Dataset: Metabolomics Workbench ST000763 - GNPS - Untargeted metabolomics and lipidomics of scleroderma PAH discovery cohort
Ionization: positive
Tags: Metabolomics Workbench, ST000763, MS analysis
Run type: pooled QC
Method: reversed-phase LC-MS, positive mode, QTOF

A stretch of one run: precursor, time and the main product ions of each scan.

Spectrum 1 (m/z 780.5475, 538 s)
> 780.552  1.00
> 721.474  0.12
> 597.485  0.07
> 745.613  0.04
> 184.074  0.03
> 744.450  0.01
> 146.983  0.01
> 575.512  0.01
> 475.322  0.01
> 727.621  0.01

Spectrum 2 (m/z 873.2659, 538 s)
> 873.269  1.00
> 786.606  0.17
> 184.072  0.11
> 59.065  0.06
> 855.740  0.03
> 786.570  0.02
> 785.572  0.02
> 780.519  0.01

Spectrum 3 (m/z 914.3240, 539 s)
> 914.314  1.00
> 879.736  0.46
> 100.112  0.12
> 879.780  0.09
> 879.710  0.06
> 597.456  0.06
> 601.528  0.04
> 88.116  0.04
> 599.521  0.04
> 856.712  0.03

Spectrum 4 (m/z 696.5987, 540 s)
> 581.540  1.00
> 369.351  0.65
> 678.675  0.46
> 397.328  0.10
> 423.345  0.09
> 686.643  0.09
> 311.225  0.08
> 661.601  0.08
> 591.534  0.07
> 439.381  0.06

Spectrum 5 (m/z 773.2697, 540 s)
> 773.271  1.00
> 221.086  0.19
> 281.053  0.16
> 296.096  0.14
> 369.125  0.12
> 295.103  0.11
> 370.122  0.08
> 222.082  0.07
> 282.050  0.05
> 184.073  0.05

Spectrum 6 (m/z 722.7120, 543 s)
> 722.711  1.00
> 59.064  0.11
> 623.654  0.10
> 425.363  0.08
> 575.505  0.07
> 449.362  0.06
> 646.648  0.03
> 607.565  0.02
> 423.347  0.02
> 463.378  0.02

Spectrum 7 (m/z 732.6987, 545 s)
> 732.695  1.00
> 88.114  0.15
> 184.073  0.12
> 370.356  0.04
> 697.585  0.04
> 369.357  0.03
> 645.596  0.03
> 715.585  0.02
> 185.078  0.01
> 697.620  0.01

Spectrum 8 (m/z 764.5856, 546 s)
> 764.576  1.00
> 579.535  0.36
> 647.654  0.31
> 369.352  0.13
> 100.112  0.09
> 665.666  0.08
> 746.684  0.08
> 646.650  0.07
> 264.267  0.06
> 623.501  0.03

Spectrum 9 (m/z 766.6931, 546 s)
> 766.692  1.00
> 100.114  0.15
> 679.569  0.08
> 667.679  0.06
> 649.671  0.03
> 184.076  0.03
> 581.540  0.02
> 764.259  0.02
> 74.099  0.02
> 748.704  0.01

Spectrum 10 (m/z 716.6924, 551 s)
> 716.693  1.00
> 59.064  0.28
> 698.660  0.01

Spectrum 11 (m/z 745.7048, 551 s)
> 745.711  1.00
> 88.077  0.25
> 88.113  0.18
> 184.071  0.01
> 70.067  0.01

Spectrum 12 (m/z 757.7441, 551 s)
> 757.742  1.00
> 100.113  0.72
> 697.587  0.07
> 83.087  0.06
> 337.241  0.02
> 55.057  0.02
> 338.245  0.02
> 755.330  0.02

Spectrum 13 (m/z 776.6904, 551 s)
> 640.627  1.00
> 577.520  0.39
> 675.664  0.33
> 759.743  0.14
> 716.563  0.13
> 553.501  0.11
> 360.353  0.10
> 184.078  0.10
> 577.507  0.09
> 575.495  0.09

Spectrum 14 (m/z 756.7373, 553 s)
> 756.736  1.00
> 696.586  0.91
> 337.242  0.55
> 100.113  0.23
> 397.295  0.06
> 184.075  0.05
> 636.537  0.04
> 416.311  0.04
> 633.549  0.02

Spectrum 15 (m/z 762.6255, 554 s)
> 465.393  1.00
> 680.620  0.85
> 491.409  0.51
> 601.516  0.43
> 573.488  0.43
> 463.379  0.42
> 545.455  0.27
> 519.440  0.20
> 745.632  0.16
> 575.500  0.12

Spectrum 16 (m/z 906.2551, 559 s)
> 906.255  1.00
> 429.088  0.16
> 355.069  0.11
> 341.019  0.06
> 221.086  0.03
> 281.051  0.03
> 503.106  0.02
> 295.105  0.02
> 415.037  0.01
> 889.215  0.01

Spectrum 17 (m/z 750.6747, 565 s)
> 549.487  1.00
> 88.113  0.30
> 477.395  0.28
> 479.411  0.17
> 451.379  0.17
> 505.421  0.10
> 521.453  0.10
> 493.423  0.09
> 563.502  0.07
> 577.518  0.06

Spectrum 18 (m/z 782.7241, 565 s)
> 184.074  1.00
> 88.114  0.57
> 551.503  0.48
> 723.492  0.20
> 88.077  0.16
> 599.501  0.15
> 747.630  0.08
> 523.480  0.07

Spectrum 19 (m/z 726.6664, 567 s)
> 726.666  1.00
> 509.455  0.14
> 481.423  0.14
> 467.407  0.12
> 453.396  0.08
> 88.113  0.06
> 537.495  0.03
> 523.469  0.03
> 495.442  0.03
> 543.492  0.02

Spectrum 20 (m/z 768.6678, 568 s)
> 768.675  1.00
> 751.639  0.15
> 151.077  0.06
> 184.072  0.06
> 750.739  0.04
> 191.107  0.04
> 550.484  0.03
> 627.539  0.02
> 219.139  0.02
> 467.409  0.02

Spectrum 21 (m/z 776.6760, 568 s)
> 776.670  1.00
> 575.501  0.17
> 553.510  0.12
> 503.401  0.09
> 552.505  0.07
> 502.397  0.05
> 479.411  0.04
> 505.425  0.03
> 519.440  0.03
> 477.391  0.03

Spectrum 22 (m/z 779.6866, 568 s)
> 779.677  1.00
> 744.622  0.47
> 59.064  0.11
> 474.331  0.09
> 221.049  0.06
> 726.614  0.05
> 573.481  0.05
> 473.329  0.05
> 762.633  0.04
> 523.373  0.04

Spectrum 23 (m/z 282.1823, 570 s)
> 282.184  1.00
> 180.979  0.80
> 223.107  0.24
> 102.972  0.22
> 223.117  0.22
> 124.078  0.19
> 101.973  0.19
> 195.152  0.17
> 254.180  0.16
> 222.050  0.15

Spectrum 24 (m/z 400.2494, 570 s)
> 88.114  1.00
> 400.250  0.64
> 88.079  0.17
> 74.099  0.06
> 279.926  0.06
> 383.209  0.06
> 338.966  0.02

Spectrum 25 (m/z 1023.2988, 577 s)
> 1023.301  1.00
> 59.065  0.03

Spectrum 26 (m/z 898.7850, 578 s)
> 898.772  1.00
> 100.113  0.11
> 620.472  0.01
> 83.087  0.01
> 589.515  0.01
> 618.456  0.01
> 587.501  0.01
> 881.716  0.01
> 895.918  0.01

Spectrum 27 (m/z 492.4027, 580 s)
> 102.129  1.00
> 492.406  0.53
> 475.297  0.17
> 363.169  0.10
> 419.229  0.09
> 100.115  0.07
> 60.083  0.04
> 307.107  0.03
> 88.114  0.03
> 101.117  0.03

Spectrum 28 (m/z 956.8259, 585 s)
> 956.812  1.00
> 874.694  0.17
> 898.700  0.04
> 88.112  0.03
> 871.677  0.01
> 939.761  0.01
> 873.678  0.01
> 798.666  0.01
> 88.077  0.01
> 100.113  0.01

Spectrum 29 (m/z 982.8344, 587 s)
> 982.828  1.00
> 900.710  0.30
> 897.688  0.07
> 924.707  0.07
> 965.733  0.04
> 88.113  0.03
> 924.744  0.03
> 923.701  0.02
> 878.594  0.02
> 824.663  0.01

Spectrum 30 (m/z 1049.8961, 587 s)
> 1049.898  1.00
> 1031.903  0.16
> 184.073  0.11
> 769.655  0.01
> 936.545  0.01
> 264.271  0.01
> 586.594  0.01
> 631.622  0.01
> 899.696  0.01
> 793.672  0.01

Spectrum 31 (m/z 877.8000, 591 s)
> 877.800  1.00
> 597.494  0.25
> 859.711  0.16
> 599.495  0.11
> 102.129  0.10
> 601.522  0.09
> 595.466  0.09
> 604.537  0.09
> 860.674  0.08
> 521.435  0.08

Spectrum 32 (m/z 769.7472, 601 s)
> 496.444  1.00
> 552.507  0.51
> 524.475  0.45
> 495.441  0.43
> 523.470  0.22
> 551.500  0.18
> 468.413  0.17
> 580.538  0.13
> 467.408  0.10
> 579.534  0.04

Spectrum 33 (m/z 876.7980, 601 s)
> 876.788  1.00
> 100.113  0.28
> 598.487  0.03
> 74.098  0.02
> 620.468  0.02
> 83.087  0.02
> 575.501  0.01
> 596.471  0.01
> 597.483  0.01
> 873.907  0.01

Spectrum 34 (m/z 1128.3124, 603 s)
> 1128.315  1.00
> 429.087  0.12
> 355.070  0.11
> 503.106  0.05
> 281.050  0.04
> 221.086  0.03
> 341.026  0.03
> 369.121  0.02
> 1111.278  0.02
> 295.103  0.02

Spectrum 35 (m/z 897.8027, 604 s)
> 576.504  1.00
> 880.743  0.74
> 575.501  0.64
> 600.504  0.44
> 598.490  0.39
> 624.505  0.33
> 602.520  0.33
> 599.502  0.22
> 626.520  0.22
> 597.486  0.19

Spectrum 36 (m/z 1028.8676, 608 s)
> 1028.863  1.00
> 100.113  0.05
> 968.720  0.04
> 878.746  0.03
> 927.686  0.02
> 878.690  0.02
> 660.447  0.02
> 1011.748  0.01
> 994.008  0.01
> 969.649  0.01

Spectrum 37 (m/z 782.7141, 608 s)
> 782.721  1.00
> 509.453  0.50
> 523.470  0.31
> 537.487  0.31
> 184.072  0.17
> 495.441  0.13
> 565.518  0.09
> 481.424  0.08
> 551.496  0.06
> 579.536  0.02

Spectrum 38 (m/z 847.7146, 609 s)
> 574.491  1.00
> 550.491  0.62
> 576.506  0.53
> 573.487  0.51
> 552.506  0.38
> 549.488  0.34
> 548.475  0.32
> 575.502  0.28
> 830.730  0.26
> 602.522  0.24

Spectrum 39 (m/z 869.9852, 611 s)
> 782.576  1.00
> 589.586  0.45
> 575.497  0.44
> 604.537  0.34
> 596.486  0.34
> 770.763  0.25
> 598.595  0.22
> 549.499  0.22
> 88.114  0.17
> 596.520  0.11

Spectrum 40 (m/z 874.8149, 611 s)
> 577.508  1.00
> 601.508  0.95
> 857.747  0.89
> 576.505  0.88
> 600.505  0.81
> 575.497  0.73
> 579.523  0.50
> 578.520  0.48
> 574.490  0.44
> 599.501  0.26

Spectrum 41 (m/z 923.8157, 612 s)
> 578.520  1.00
> 577.516  0.91
> 576.505  0.73
> 906.758  0.62
> 650.520  0.50
> 575.502  0.47
> 624.504  0.38
> 602.521  0.34
> 626.521  0.26
> 604.536  0.26

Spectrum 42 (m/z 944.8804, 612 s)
> 88.114  1.00
> 102.129  0.28
> 89.117  0.21
> 88.077  0.16
> 100.113  0.15
> 101.116  0.06
> 603.539  0.06
> 671.448  0.06
> 89.081  0.06
> 878.722  0.06

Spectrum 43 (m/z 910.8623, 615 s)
> 589.517  1.00
> 892.843  0.52
> 893.754  0.40
> 563.501  0.37
> 591.532  0.35
> 623.498  0.34
> 828.709  0.28
> 613.516  0.20
> 611.500  0.19
> 630.617  0.17

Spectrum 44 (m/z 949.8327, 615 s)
> 604.538  1.00
> 603.534  0.62
> 650.522  0.46
> 932.776  0.37
> 649.518  0.21
> 602.521  0.17
> 628.537  0.12
> 626.521  0.09
> 601.516  0.09
> 652.536  0.07

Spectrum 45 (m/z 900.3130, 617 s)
> 578.521  1.00
> 577.518  0.53
> 626.518  0.32
> 600.505  0.26
> 882.759  0.26
> 579.525  0.21
> 883.761  0.16
> 625.513  0.16
> 576.502  0.14
> 599.501  0.13

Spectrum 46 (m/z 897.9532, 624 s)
> 601.519  1.00
> 575.504  0.90
> 577.519  0.87
> 576.511  0.59
> 600.504  0.56
> 880.745  0.55
> 599.500  0.52
> 782.563  0.48
> 598.487  0.45
> 600.621  0.35

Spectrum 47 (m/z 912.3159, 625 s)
> 912.312  1.00
> 608.854  0.27
> 609.863  0.25
> 607.852  0.18
> 610.871  0.16
> 611.877  0.12
> 591.534  0.09
> 612.882  0.07
> 894.866  0.06
> 613.890  0.04

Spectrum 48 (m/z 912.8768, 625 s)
> 894.862  1.00
> 591.534  0.66
> 895.775  0.21
> 625.517  0.18
> 613.517  0.16
> 614.621  0.15
> 264.269  0.12
> 287.237  0.06
> 589.518  0.06
> 615.539  0.05

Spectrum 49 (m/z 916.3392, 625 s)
> 916.335  1.00
> 611.878  0.45
> 612.883  0.45
> 613.888  0.17
> 610.871  0.04
> 614.897  0.02

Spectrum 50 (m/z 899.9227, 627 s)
> 578.524  1.00
> 600.504  0.99
> 602.520  0.96
> 882.761  0.74
> 577.518  0.50
> 601.519  0.48
> 599.500  0.44
> 626.522  0.31
> 604.536  0.18
> 576.506  0.17

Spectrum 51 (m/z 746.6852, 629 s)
> 746.679  1.00
> 184.074  0.37
> 369.353  0.25
> 100.114  0.20
> 74.099  0.08
> 83.083  0.04

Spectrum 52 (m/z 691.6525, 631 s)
> 370.355  1.00
> 369.351  0.82
> 161.133  0.04
> 674.590  0.04
> 147.117  0.03
> 243.211  0.03
> 135.117  0.02

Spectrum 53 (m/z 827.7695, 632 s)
> 827.774  1.00
> 553.511  0.45
> 554.508  0.43
> 552.506  0.30
> 551.500  0.13
> 525.484  0.06
> 524.466  0.05
> 526.493  0.03
> 184.075  0.03
> 526.465  0.03

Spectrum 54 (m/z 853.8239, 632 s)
> 579.523  1.00
> 580.527  0.92
> 553.508  0.60
> 578.519  0.55
> 554.510  0.42
> 552.505  0.36
> 551.499  0.14
> 577.513  0.11
> 608.560  0.03
> 550.483  0.02

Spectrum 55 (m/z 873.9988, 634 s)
> 576.506  1.00
> 600.509  0.62
> 575.504  0.46
> 856.742  0.31
> 599.498  0.29
> 574.481  0.25
> 573.490  0.18
> 601.511  0.17
> 856.843  0.15
> 602.520  0.13

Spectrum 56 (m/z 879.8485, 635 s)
> 579.526  1.00
> 580.530  0.86
> 605.542  0.77
> 578.520  0.71
> 606.545  0.68
> 604.538  0.37
> 577.513  0.35
> 581.540  0.19
> 582.546  0.15
> 576.503  0.13

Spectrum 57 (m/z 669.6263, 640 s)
> 371.359  1.00
> 370.355  0.77
> 669.628  0.65
> 372.362  0.46
> 369.351  0.24
> 162.136  0.02
> 161.133  0.02
> 147.116  0.02

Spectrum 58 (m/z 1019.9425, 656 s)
> 1019.950  1.00
> 369.351  0.42
> 937.817  0.06
> 737.694  0.04
> 731.670  0.01
> 161.134  0.01
> 651.613  0.01

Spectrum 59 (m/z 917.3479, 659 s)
> 917.343  1.00
> 612.884  0.51
> 613.890  0.31
> 611.881  0.04
> 614.895  0.02
> 911.803  0.01

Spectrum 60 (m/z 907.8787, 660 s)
> 606.552  1.00
> 608.567  0.61
> 605.549  0.51
> 607.564  0.30
> 634.583  0.19
> 578.521  0.15
> 577.516  0.08
> 633.580  0.08
> 550.487  0.03

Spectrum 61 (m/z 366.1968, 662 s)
> 279.092  1.00
> 88.112  0.26
> 366.194  0.20
> 201.045  0.20
> 324.191  0.10
> 279.184  0.05
> 261.989  0.05
> 240.178  0.05
> 139.016  0.03
> 88.078  0.02

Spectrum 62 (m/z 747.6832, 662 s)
> 747.686  1.00
> 369.352  0.90
> 370.355  0.88
> 319.190  0.04
> 287.270  0.03
> 184.072  0.03
> 606.565  0.03
> 215.176  0.03
> 243.208  0.03
> 730.642  0.02

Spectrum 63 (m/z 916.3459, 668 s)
> 916.338  1.00
> 611.879  0.30
> 612.886  0.28
> 613.892  0.09
> 617.583  0.02
> 619.604  0.01
> 610.867  0.01
> 643.603  0.01
> 645.625  0.01

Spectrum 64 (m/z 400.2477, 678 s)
> 88.113  1.00
> 400.246  0.59
> 88.077  0.12
> 339.962  0.09
> 74.098  0.08
> 313.193  0.06
> 383.233  0.05
> 271.148  0.04
> 279.937  0.03
> 383.189  0.02

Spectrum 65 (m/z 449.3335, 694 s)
> 59.063  1.00
> 350.340  0.10
> 88.114  0.09
> 366.183  0.06
> 362.225  0.05
> 366.231  0.05
> 366.213  0.04
> 350.200  0.03
> 348.187  0.03
> 102.130  0.03

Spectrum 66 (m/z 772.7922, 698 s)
> 772.789  1.00
> 755.762  0.81
> 475.523  0.42
> 492.549  0.07
> 184.073  0.05
> 279.232  0.04
> 298.273  0.04
> 571.613  0.04
> 643.637  0.03
> 545.528  0.03

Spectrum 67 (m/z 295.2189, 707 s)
> 295.215  1.00
> 212.140  0.22
> 253.165  0.21
> 236.140  0.19
> 194.091  0.15
> 234.899  0.13
> 211.125  0.13
> 253.118  0.12
> 162.098  0.10
> 277.213  0.10

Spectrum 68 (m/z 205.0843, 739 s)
> 170.968  1.00
> 163.968  0.94
> 169.967  0.91
> 187.994  0.60
> 127.957  0.58
> 128.957  0.53
> 186.995  0.46
> 122.942  0.26
> 146.913  0.15
> 119.979  0.14

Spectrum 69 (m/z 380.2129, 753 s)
> 102.129  1.00
> 279.094  0.85
> 88.113  0.22
> 319.881  0.14
> 297.190  0.12
> 297.157  0.10
> 259.937  0.09
> 338.964  0.08
> 285.951  0.08
> 251.050  0.08

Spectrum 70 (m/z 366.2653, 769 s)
> 279.094  1.00
> 88.114  0.54
> 201.046  0.10
> 223.107  0.05
> 282.179  0.03
> 324.194  0.03
> 331.254  0.02

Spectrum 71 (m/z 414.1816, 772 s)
> 88.114  1.00
> 414.181  0.24
> 378.916  0.17
> 102.129  0.11
> 88.078  0.07
> 302.144  0.06
> 353.939  0.06
> 266.030  0.03
> 301.143  0.03
> 100.113  0.03

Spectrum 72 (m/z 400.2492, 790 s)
> 88.114  1.00
> 400.250  0.73
> 88.077  0.14
> 74.099  0.08
> 339.974  0.05
> 383.282  0.03
> 100.112  0.02

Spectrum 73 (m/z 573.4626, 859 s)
> 573.463  1.00
> 59.063  0.23
> 513.238  0.05
> 455.223  0.03
> 453.186  0.02
> 437.209  0.02
> 183.148  0.01
> 513.173  0.01
> 513.203  0.01

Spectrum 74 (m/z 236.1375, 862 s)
> 236.139  1.00
> 159.065  0.93
> 158.013  0.67
> 98.976  0.32
> 194.093  0.19
> 194.130  0.17
> 219.121  0.15
> 124.086  0.14
> 152.084  0.11
> 180.110  0.10

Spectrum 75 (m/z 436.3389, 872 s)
> 436.339  1.00
> 391.284  0.52
> 149.023  0.49
> 419.317  0.17
> 353.188  0.15
> 263.054  0.13
> 167.032  0.10
> 88.113  0.10
> 271.975  0.08
> 353.220  0.07

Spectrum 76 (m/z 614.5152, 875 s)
> 614.515  1.00
> 100.113  0.22
> 579.372  0.08
> 563.343  0.07
> 281.015  0.06
> 597.385  0.03
> 597.455  0.02
> 295.031  0.02
> 266.998  0.02
> 579.534  0.01

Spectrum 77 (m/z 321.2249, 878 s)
> 238.154  1.00
> 260.981  0.91
> 156.969  0.73
> 262.980  0.48
> 242.975  0.47
> 217.027  0.36
> 201.059  0.31
> 157.028  0.30
> 200.969  0.29
> 261.023  0.28

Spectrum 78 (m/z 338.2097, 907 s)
> 100.113  1.00
> 239.142  0.49
> 88.114  0.38
> 84.083  0.27
> 255.140  0.26
> 237.129  0.23
> 296.199  0.21
> 170.093  0.21
> 254.186  0.20
> 277.957  0.16

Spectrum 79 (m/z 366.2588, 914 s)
> 279.093  1.00
> 88.114  0.49
> 366.256  0.19
> 201.047  0.10
> 223.108  0.05
> 331.254  0.03

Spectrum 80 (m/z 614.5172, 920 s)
> 614.514  1.00
> 100.113  0.22
> 579.371  0.07
> 563.342  0.06
> 281.013  0.05
> 549.326  0.03
> 295.033  0.02
> 267.001  0.02
> 309.044  0.02
> 579.534  0.01

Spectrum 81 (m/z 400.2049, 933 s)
> 88.113  1.00
> 88.077  0.19
> 400.210  0.18
> 74.098  0.11
> 339.966  0.08
> 383.278  0.06
> 271.152  0.05
> 128.954  0.03
> 339.984  0.03
> 220.915  0.03

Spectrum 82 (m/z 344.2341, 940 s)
> 327.078  1.00
> 327.007  0.35
> 98.985  0.16
> 250.999  0.15
> 174.992  0.13
> 327.200  0.09
> 215.025  0.06
> 88.113  0.04
> 152.062  0.04
> 251.046  0.03

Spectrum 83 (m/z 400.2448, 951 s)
> 88.114  1.00
> 400.246  0.72
> 88.078  0.19
> 339.969  0.10
> 74.098  0.08
> 383.276  0.05
> 271.153  0.04
> 100.113  0.03
> 383.231  0.03
> 279.932  0.03

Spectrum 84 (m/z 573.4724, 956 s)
> 573.465  1.00
> 59.063  0.22
> 513.173  0.03
> 513.239  0.01
> 413.273  0.01
> 100.112  0.01
> 88.118  0.01

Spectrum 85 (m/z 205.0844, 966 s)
> 170.967  1.00
> 187.993  0.72
> 163.968  0.60
> 169.966  0.59
> 128.956  0.53
> 186.993  0.52
> 127.956  0.47
> 122.942  0.22
> 85.947  0.11
> 146.915  0.10

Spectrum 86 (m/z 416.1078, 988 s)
> 88.114  1.00
> 416.111  0.50
> 88.076  0.16
> 355.952  0.09
> 380.919  0.05
> 399.325  0.04
> 231.949  0.03
> 100.112  0.03
> 128.954  0.02

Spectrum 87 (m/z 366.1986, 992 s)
> 279.093  1.00
> 88.113  0.42
> 366.200  0.32
> 201.046  0.13
> 223.108  0.04
> 296.914  0.03
> 263.018  0.02
> 282.181  0.02

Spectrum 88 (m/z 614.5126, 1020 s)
> 614.516  1.00
> 100.113  0.24
> 579.373  0.07
> 563.340  0.05
> 281.014  0.05
> 597.378  0.02
> 597.455  0.02
> 295.029  0.02
> 551.302  0.02
> 579.529  0.02

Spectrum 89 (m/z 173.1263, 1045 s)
> 113.951  1.00
> 154.980  0.45
> 131.082  0.32
> 71.941  0.27
> 69.963  0.25
> 112.968  0.21
> 104.993  0.21
> 89.034  0.16
> 156.083  0.10
> 88.117  0.10

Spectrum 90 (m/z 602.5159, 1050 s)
> 88.113  1.00
> 88.077  0.44
> 100.113  0.05
> 525.212  0.04
> 542.236  0.03
> 537.249  0.03

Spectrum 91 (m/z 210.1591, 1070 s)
> 210.157  1.00
> 126.067  0.65
> 168.111  0.51
> 109.044  0.19
> 59.055  0.16
> 193.159  0.14
> 150.067  0.06
> 150.105  0.06
> 108.049  0.05
> 85.048  0.05

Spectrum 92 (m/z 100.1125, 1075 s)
> 55.058  1.00
> 83.088  0.66
> 100.115  0.50
> 53.042  0.04

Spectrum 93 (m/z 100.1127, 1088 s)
> 55.058  1.00
> 83.087  0.69
> 100.114  0.59
> 53.042  0.04

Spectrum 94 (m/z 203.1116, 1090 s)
> 143.056  1.00
> 101.009  0.97
> 82.999  0.90
> 143.017  0.40
> 98.097  0.11
> 161.969  0.11
> 162.008  0.10
> 173.108  0.10
> 132.073  0.07
> 101.951  0.06

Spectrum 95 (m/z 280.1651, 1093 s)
> 98.976  1.00
> 158.997  0.49
> 202.049  0.47
> 280.169  0.47
> 159.034  0.42
> 160.001  0.38
> 160.037  0.38
> 201.047  0.29
> 99.981  0.29
> 238.154  0.27

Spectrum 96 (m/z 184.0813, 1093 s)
> 83.000  1.00
> 143.053  0.69
> 124.023  0.66
> 101.007  0.37
> 184.083  0.34
> 84.082  0.23
> 101.951  0.13
> 101.106  0.09
> 143.023  0.06
> 111.002  0.05

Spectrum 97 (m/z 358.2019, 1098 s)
> 256.964  1.00
> 341.094  0.96
> 358.203  0.10
> 98.976  0.04
> 297.993  0.04
> 229.041  0.04
> 152.062  0.03
> 214.955  0.03
> 247.050  0.02
> 165.069  0.02

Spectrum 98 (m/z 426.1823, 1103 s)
> 100.113  1.00
> 426.183  0.37
> 83.087  0.09
> 260.015  0.04
> 336.865  0.03
> 55.057  0.03
> 327.211  0.03
